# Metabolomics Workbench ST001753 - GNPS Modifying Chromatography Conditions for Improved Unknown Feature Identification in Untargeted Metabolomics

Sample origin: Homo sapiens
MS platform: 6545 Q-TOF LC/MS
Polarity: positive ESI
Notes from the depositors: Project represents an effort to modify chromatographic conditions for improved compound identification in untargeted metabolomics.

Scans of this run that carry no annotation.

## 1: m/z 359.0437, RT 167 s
96.9233   3
132.0028   3
149.0165   3
199.9891   14
201.0285   11
204.0234   15
255.0320   5
257.0450   5
269.0480   68
271.0612   4
301.0358   21
315.0555   7
341.0328   4
359.0421   100

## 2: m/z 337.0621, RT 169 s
132.0024   9
138.0523   7
144.0111   7
155.0168   7
175.0445   7
176.0644   35
178.0097   7
203.0748   26
204.0236   66
216.0316   8
217.0557   10
233.0491   10
279.0548   30
337.0605   100

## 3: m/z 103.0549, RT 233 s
51.0128   11
77.0267   100

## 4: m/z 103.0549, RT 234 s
51.0128   11
77.0268   100

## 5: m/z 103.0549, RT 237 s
51.0130   11
77.0270   100

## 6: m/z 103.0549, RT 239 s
51.0128   11
77.0268   100

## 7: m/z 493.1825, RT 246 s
120.0669   36
121.0702   2
152.0560   11
166.0715   100
167.0738   5

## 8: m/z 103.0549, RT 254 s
51.0137   11
77.0279   100

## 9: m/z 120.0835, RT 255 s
42.0252   3
77.0278   43
91.0430   17
93.0583   9
103.0426   100

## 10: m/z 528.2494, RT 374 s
84.1015   15
129.1249   100
130.1283   5
136.0962   2
223.1312   16
251.1255   3
261.1496   4
262.1759   2
278.1764   43
279.1766   5
292.1905   7
379.2206   7

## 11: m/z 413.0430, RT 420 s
105.0335   6
118.0652   24
189.9941   12
268.0402   25
323.0460   6
325.0622   100
326.0643   11

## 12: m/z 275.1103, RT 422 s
51.9402   1
118.0632   1
132.9733   2
161.9982   3
183.9832   1
189.9941   15
217.1034   14
229.9866   1
230.9969   1
275.1090   100
